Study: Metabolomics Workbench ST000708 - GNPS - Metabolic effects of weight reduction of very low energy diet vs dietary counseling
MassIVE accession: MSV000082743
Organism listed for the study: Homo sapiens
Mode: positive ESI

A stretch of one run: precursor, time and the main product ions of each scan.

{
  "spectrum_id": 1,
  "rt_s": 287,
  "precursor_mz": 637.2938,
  "ms2": [[335.1787, 5], [453.1208, 13], [509.1879, 32], [525.1937, 5], [565.2455, 35], [581.2388, 12], [621.3088, 100], [622.3180, 5], [637.2916, 21]]
}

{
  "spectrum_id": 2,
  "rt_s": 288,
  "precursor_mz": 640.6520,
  "ms2": [[455.1261, 5], [510.1879, 10], [511.1905, 20], [566.2520, 4], [567.2527, 18], [623.3158, 100]]
}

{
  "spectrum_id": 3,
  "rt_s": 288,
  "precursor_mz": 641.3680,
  "ms2": [[511.1905, 11], [512.1940, 15], [567.2568, 5], [568.2565, 16], [624.3196, 100]]
}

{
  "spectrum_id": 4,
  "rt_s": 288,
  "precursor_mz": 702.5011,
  "ms2": [[124.9969, 1], [184.0730, 32], [207.0301, 4], [223.0634, 6], [266.9997, 8], [281.0500, 8], [297.0828, 4], [341.0170, 14], [355.0715, 27], [371.1025, 22], [429.0894, 15], [445.1205, 13], [445.1494, 2], [463.1241, 2], [503.1147, 1], [519.1367, 1], [643.2855, 3], [644.2988, 18], [667.1644, 3], [702.5063, 100]]
}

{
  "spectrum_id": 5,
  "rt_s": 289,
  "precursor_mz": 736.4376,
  "ms2": [[116.1445, 52], [621.2846, 4], [621.3148, 6], [623.3218, 5], [623.3403, 2], [676.4111, 4], [719.4795, 3], [736.4437, 100]]
}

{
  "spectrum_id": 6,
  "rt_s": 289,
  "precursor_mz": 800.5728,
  "ms2": [[184.0740, 20], [782.5665, 85], [800.5724, 100]]
}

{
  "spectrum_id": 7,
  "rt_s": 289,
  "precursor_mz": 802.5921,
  "ms2": [[182.1611, 4], [184.0754, 21], [644.3019, 6], [784.5826, 100], [802.5861, 73]]
}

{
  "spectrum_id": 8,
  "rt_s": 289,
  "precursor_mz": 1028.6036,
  "ms2": [[509.1850, 6], [565.2437, 9], [621.3081, 100], [638.3362, 41], [1028.6156, 17]]
}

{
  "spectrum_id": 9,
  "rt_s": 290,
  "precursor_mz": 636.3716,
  "ms2": [[184.0747, 6], [265.0981, 6], [337.1532, 13], [619.2953, 100], [621.3100, 13]]
}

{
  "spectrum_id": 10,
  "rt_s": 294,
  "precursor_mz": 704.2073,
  "ms2": [[223.0646, 6], [267.0024, 6], [268.9946, 6], [281.0506, 7], [282.0509, 5], [283.0487, 4], [297.0842, 5], [299.0751, 3], [341.0196, 15], [342.0177, 6], [343.0219, 11], [355.0682, 17], [356.0690, 9], [357.0686, 24], [371.0994, 22], [372.0951, 6], [372.1085, 3], [373.0991, 23], [429.0811, 7], [429.0999, 3], [430.1000, 6], [431.0880, 19], [445.1241, 8], [446.1210, 9], [447.1189, 24], [644.2916, 37], [669.1696, 14], [704.2116, 100]]
}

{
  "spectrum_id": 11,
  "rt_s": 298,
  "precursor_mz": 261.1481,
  "ms2": [[71.9552, 8], [98.9765, 100], [99.9796, 68], [99.9906, 14], [139.0047, 21], [140.0018, 27], [140.9693, 16], [141.0047, 40], [159.0367, 40], [159.9895, 17], [160.0038, 6], [160.0357, 23], [160.0842, 6], [201.0178, 38]]
}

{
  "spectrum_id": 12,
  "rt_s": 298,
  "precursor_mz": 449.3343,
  "ms2": [[59.0617, 67], [350.3666, 4], [449.3396, 100]]
}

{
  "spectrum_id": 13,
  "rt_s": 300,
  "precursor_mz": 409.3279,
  "ms2": [[149.0230, 100], [150.0260, 47], [167.0350, 11], [168.0380, 8], [177.0935, 4], [280.1634, 5], [392.2864, 40], [409.3340, 21]]
}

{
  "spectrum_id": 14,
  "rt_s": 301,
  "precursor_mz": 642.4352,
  "ms2": [[105.0702, 12], [385.2866, 4], [505.3515, 5], [519.3382, 5], [625.4056, 100], [642.4308, 51]]
}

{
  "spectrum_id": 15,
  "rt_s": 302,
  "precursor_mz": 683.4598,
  "ms2": [[59.0627, 5], [264.2654, 2], [265.2748, 2], [499.4900, 2], [500.4884, 10], [511.1912, 7], [567.2477, 1], [610.2827, 3], [622.3191, 5], [622.4896, 3], [623.3197, 30], [623.4342, 5], [623.4817, 3], [624.4775, 14], [666.3310, 2], [683.4608, 100]]
}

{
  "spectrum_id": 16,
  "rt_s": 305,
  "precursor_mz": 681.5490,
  "ms2": [[468.4812, 2], [492.4834, 1], [498.4839, 14], [509.1892, 3], [565.2443, 3], [621.3032, 8], [622.4774, 28], [681.5490, 100]]
}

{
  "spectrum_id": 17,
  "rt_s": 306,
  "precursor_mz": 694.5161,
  "ms2": [[74.0971, 1], [184.0778, 1], [235.2710, 1], [252.2260, 1], [256.2623, 1], [280.2593, 1], [346.0209, 1], [448.7825, 4], [448.8158, 1], [474.4614, 11], [475.4697, 2], [492.4742, 12], [579.5303, 12], [610.4240, 1], [628.3840, 1], [654.4056, 5], [654.4252, 2], [664.9647, 3], [664.9847, 7], [665.5367, 1], [677.4838, 1], [692.2824, 1], [694.5177, 100]]
}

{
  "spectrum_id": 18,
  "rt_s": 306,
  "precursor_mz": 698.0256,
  "ms2": [[146.9849, 4], [474.4546, 5], [514.4597, 52], [515.4615, 53], [638.4523, 78], [639.4556, 100]]
}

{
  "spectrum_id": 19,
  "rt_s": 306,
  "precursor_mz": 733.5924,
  "ms2": [[184.0725, 27], [675.5424, 100], [733.5941, 26]]
}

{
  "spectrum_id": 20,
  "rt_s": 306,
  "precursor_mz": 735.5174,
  "ms2": [[104.1083, 4], [184.0730, 19], [185.0722, 2], [444.2332, 8], [514.4501, 18], [552.4517, 18], [552.4871, 2], [624.4135, 4], [638.4387, 21], [638.4653, 21], [654.4142, 2], [676.4408, 6], [676.4644, 11], [676.4816, 13], [676.5355, 2], [676.5638, 8], [677.5229, 8], [677.5528, 40], [697.4875, 4], [697.5218, 42], [698.5335, 6], [705.4854, 6], [705.5132, 21], [705.5547, 4], [706.0035, 9], [735.5125, 100]]
}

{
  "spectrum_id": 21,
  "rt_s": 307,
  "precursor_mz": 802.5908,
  "ms2": [[184.0726, 24], [784.5815, 100], [802.5850, 92]]
}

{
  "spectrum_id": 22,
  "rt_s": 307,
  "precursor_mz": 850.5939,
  "ms2": [[184.0722, 17], [832.5781, 85], [850.5822, 100]]
}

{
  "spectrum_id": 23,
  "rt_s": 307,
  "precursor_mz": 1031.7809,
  "ms2": [[638.4528, 7], [694.5236, 5], [697.5005, 3], [697.5285, 10], [1031.7783, 100]]
}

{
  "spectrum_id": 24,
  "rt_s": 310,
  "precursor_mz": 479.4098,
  "ms2": [[88.1133, 100], [89.1169, 21], [367.2860, 10], [419.1747, 6], [419.2382, 7], [449.2457, 10]]
}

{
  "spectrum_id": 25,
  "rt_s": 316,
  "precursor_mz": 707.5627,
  "ms2": [[494.4933, 2], [500.4857, 1], [524.5040, 14], [648.4969, 23], [705.3132, 1], [707.5635, 100]]
}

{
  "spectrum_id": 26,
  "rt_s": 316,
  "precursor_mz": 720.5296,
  "ms2": [[100.1109, 2], [121.0966, 1], [184.0709, 4], [185.0807, 1], [219.1729, 5], [220.1752, 2], [220.1841, 2], [280.2617, 2], [461.7816, 2], [461.7996, 1], [500.4830, 10], [518.4943, 8], [621.2922, 1], [621.3299, 1], [628.9943, 1], [650.4237, 1], [654.4316, 1], [661.4390, 1], [680.4308, 6], [690.9974, 5], [691.0161, 1], [691.0419, 1], [691.5123, 1], [703.4455, 4], [718.2725, 1], [720.5287, 100]]
}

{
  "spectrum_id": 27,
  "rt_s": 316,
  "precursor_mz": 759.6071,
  "ms2": [[184.0726, 25], [701.5570, 100]]
}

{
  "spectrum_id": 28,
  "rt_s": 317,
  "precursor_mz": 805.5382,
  "ms2": [[184.0723, 5], [414.2665, 11], [415.2577, 7], [415.2863, 5], [540.4729, 10], [664.4698, 24], [723.5409, 100], [802.5211, 8], [805.5426, 95]]
}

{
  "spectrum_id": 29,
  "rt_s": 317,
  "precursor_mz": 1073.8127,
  "ms2": [[540.4893, 11], [664.4533, 14], [723.5419, 100], [724.5446, 8], [1073.8057, 22]]
}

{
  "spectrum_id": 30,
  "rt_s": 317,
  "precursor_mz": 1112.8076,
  "ms2": [[664.4624, 26], [723.5123, 38], [723.5443, 100], [723.5822, 4], [724.5134, 8], [724.5397, 32], [1082.3192, 6], [1082.8650, 9]]
}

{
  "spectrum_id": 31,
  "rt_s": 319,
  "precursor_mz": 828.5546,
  "ms2": [[184.0723, 16], [810.5972, 34], [828.5525, 100]]
}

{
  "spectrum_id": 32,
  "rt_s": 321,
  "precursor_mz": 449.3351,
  "ms2": [[59.0630, 66], [350.3376, 4], [389.3380, 3], [419.2397, 4], [449.3376, 100]]
}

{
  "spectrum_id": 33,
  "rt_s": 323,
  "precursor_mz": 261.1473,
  "ms2": [[98.9752, 100], [99.9800, 20], [131.0825, 9], [140.0024, 12], [141.0012, 13], [141.0401, 22], [159.0504, 10], [160.0387, 12], [201.0636, 26], [219.1165, 12]]
}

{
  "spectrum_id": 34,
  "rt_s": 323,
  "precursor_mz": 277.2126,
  "ms2": [[57.0698, 4], [98.9771, 27], [157.0182, 33], [157.0290, 7], [179.1039, 24], [217.0399, 4], [221.1215, 8], [235.1689, 100], [235.1929, 10], [277.2147, 53]]
}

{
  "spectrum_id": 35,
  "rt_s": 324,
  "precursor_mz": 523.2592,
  "ms2": [[107.0494, 7], [117.0690, 2], [121.0600, 2], [131.0511, 2], [131.0859, 8], [133.0638, 2], [141.0688, 2], [144.0561, 5], [147.0805, 4], [159.0214, 7], [159.0803, 35], [215.0824, 12], [253.1176, 8], [521.6042, 2], [523.2574, 100]]
}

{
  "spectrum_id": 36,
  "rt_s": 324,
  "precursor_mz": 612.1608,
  "ms2": [[207.0303, 18], [223.0624, 24], [265.0223, 4], [266.9996, 6], [281.0508, 90], [297.0819, 50], [299.0614, 9], [355.0693, 100], [371.1020, 5], [373.0741, 6], [595.1328, 24], [612.1613, 88]]
}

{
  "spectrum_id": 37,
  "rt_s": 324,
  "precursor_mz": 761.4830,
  "ms2": [[163.1113, 6], [219.1734, 100], [339.2878, 8], [632.3057, 11], [632.3420, 15], [688.3793, 23], [688.4105, 8], [688.4272, 11], [703.5502, 8], [711.5356, 19], [744.4169, 16], [744.4603, 10], [761.4731, 46]]
}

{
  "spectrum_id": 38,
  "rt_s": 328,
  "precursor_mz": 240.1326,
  "ms2": [[85.0428, 59], [86.0980, 4], [106.0390, 4], [127.0880, 80], [149.0215, 4], [157.9742, 5], [164.0796, 5], [180.9803, 6], [223.0971, 13], [240.1316, 100]]
}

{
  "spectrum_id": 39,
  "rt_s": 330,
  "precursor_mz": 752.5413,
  "ms2": [[146.9814, 10], [547.4668, 25], [569.4518, 78], [693.4439, 100], [750.1267, 5]]
}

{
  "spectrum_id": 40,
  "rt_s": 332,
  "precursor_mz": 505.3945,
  "ms2": [[59.0632, 91], [341.0192, 6], [447.3826, 8], [470.3725, 9], [505.3963, 100]]
}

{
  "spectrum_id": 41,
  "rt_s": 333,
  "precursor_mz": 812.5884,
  "ms2": [[184.0728, 19], [627.5209, 9], [752.5293, 11], [754.5343, 100], [794.6111, 24], [812.5831, 62]]
}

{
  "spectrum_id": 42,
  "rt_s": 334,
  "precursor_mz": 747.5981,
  "ms2": [[125.0119, 2], [184.0734, 35], [437.3140, 2], [465.3373, 8], [729.5784, 13], [742.5468, 2], [747.5939, 100]]
}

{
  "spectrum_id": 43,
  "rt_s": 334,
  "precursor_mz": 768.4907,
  "ms2": [[162.9537, 2], [184.0722, 36], [310.3078, 6], [361.2732, 2], [709.4062, 10], [709.4281, 10], [709.4574, 2], [750.5159, 2], [750.5469, 4], [751.3475, 2], [766.1022, 2], [768.4966, 100]]
}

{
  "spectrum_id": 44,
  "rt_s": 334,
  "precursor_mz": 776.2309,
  "ms2": [[207.0323, 2], [223.0621, 8], [266.9984, 8], [281.0505, 22], [297.0818, 7], [341.0174, 19], [355.0693, 45], [371.1009, 46], [389.1086, 3], [415.0347, 4], [429.0882, 25], [445.1185, 28], [503.1053, 19], [519.1357, 7], [741.1923, 20], [776.2306, 100]]
}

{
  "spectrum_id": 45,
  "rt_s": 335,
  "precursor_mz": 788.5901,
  "ms2": [[184.0728, 17], [730.5367, 100], [770.6022, 5], [788.5861, 41]]
}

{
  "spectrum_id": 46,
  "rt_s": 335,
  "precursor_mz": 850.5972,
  "ms2": [[184.0734, 11], [667.5083, 2], [667.5282, 2], [791.5083, 7], [832.5825, 39], [850.5888, 100]]
}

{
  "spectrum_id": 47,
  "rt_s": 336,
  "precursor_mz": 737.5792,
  "ms2": [[554.4903, 60], [678.4824, 100]]
}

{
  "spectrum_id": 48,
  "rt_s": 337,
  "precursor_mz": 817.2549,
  "ms2": [[59.0628, 8], [179.1059, 7], [184.0738, 6], [189.1563, 2], [219.1734, 17], [219.2010, 3], [220.1813, 4], [233.1938, 3], [234.1924, 1], [470.2225, 4], [576.2672, 4], [582.3718, 2], [595.4864, 3], [719.4678, 4], [730.5203, 4], [730.5508, 2], [744.4603, 3], [756.5709, 2], [757.5386, 4], [758.5540, 12], [759.5684, 12], [778.5443, 7], [779.5431, 4], [800.5110, 10], [800.5504, 3], [802.5596, 3], [803.5219, 6], [817.2592, 100]]
}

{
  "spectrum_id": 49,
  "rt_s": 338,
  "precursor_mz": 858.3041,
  "ms2": [[59.0615, 4], [100.1103, 6], [100.1283, 9], [184.0705, 27], [262.0377, 4], [448.3224, 5], [476.3319, 27], [503.3233, 10], [544.3420, 26], [563.3970, 11], [604.2880, 14], [675.5123, 3], [675.5508, 12], [685.0911, 3], [713.5137, 12], [754.5135, 6], [757.5289, 19], [757.5535, 36], [757.5861, 6], [778.5185, 32], [778.5687, 42], [779.5359, 25], [799.5355, 10], [800.5797, 17], [802.5235, 3], [804.5900, 6], [817.4261, 10], [858.3072, 100]]
}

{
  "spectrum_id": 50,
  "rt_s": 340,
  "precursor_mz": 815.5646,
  "ms2": [[184.0732, 12], [756.5493, 7], [757.5552, 100]]
}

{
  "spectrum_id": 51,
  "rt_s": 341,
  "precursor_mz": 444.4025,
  "ms2": [[71.0838, 7], [95.0837, 5], [121.0990, 9], [139.1099, 21], [149.0997, 5], [185.1185, 90], [203.1283, 7], [297.2472, 11], [315.1895, 5], [315.2601, 19], [427.3007, 31], [427.3723, 100], [427.4005, 12]]
}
